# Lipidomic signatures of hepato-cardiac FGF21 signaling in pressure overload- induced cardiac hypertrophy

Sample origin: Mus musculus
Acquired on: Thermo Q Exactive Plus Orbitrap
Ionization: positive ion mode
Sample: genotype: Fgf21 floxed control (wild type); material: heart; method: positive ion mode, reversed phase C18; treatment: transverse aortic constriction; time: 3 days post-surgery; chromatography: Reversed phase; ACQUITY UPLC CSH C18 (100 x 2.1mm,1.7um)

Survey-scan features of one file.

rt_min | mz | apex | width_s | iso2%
18.79 | 153.0909 | 1.4e5 | 196 | -
18.79 | 392.2872 | 1.0e5 | 122 | -
18.79 | 334.1848 | 1.0e5 | 155 | -
18.79 | 458.3410 | 9.2e4 | 87 | -
18.79 | 374.2170 | 8.4e4 | 136 | -
18.79 | 433.2990 | 8.2e4 | 124 | -
18.79 | 469.4034 | 7.9e4 | 55 | -
18.79 | 472.2908 | 7.8e4 | 110 | -
18.79 | 253.1433 | 7.6e4 | 116 | -
18.79 | 177.1274 | 6.8e4 | 117 | -
18.79 | 223.1328 | 6.8e4 | 43 | -
18.79 | 403.2886 | 6.8e4 | 69 | -
18.79 | 227.2115 | 6.3e4 | 108 | -
18.81 | 501.4086 | 1.1e6 | 122 | -
18.81 | 529.4401 | 4.4e5 | 110 | -
18.81 | 478.3892 | 3.1e5 | 184 | -
18.81 | 704.5158 | 1.9e5 | 200 | -
18.81 | 590.4266 | 1.6e5 | 165 | -
18.81 | 502.3372 | 1.5e5 | 151 | -
18.81 | 329.2474 | 1.3e5 | 108 | -
18.81 | 472.3565 | 1.1e5 | 71 | -
18.81 | 529.4145 | 1.0e5 | 146 | -
18.81 | 492.3532 | 1.0e5 | 151 | -
18.81 | 263.0813 | 9.6e4 | 54 | -
18.81 | 544.3850 | 7.8e4 | 109 | -
18.81 | 447.3146 | 7.5e4 | 136 | -
18.81 | 548.3431 | 7.3e4 | 121 | -
18.81 | 460.3638 | 6.6e4 | 58 | -
18.81 | 807.5732 | 6.1e4 | 15 | -
18.81 | 375.2566 | 6.1e4 | 12 | -
18.81 | 505.3566 | 6.1e4 | 13 | -
18.82 | 315.2312 | 2.0e5 | 100 | -
18.82 | 474.3426 | 1.6e5 | 186 | -
18.82 | 266.2436 | 1.4e5 | 122 | -
18.82 | 432.3320 | 1.0e5 | 140 | -
18.82 | 459.3616 | 9.3e4 | 95 | -
18.82 | 699.5962 | 7.5e4 | 59 | -
18.82 | 442.2801 | 7.0e4 | 104 | -
18.82 | 283.1540 | 6.5e4 | 105 | -
18.84 | 168.1019 | 1.5e5 | 169 | -
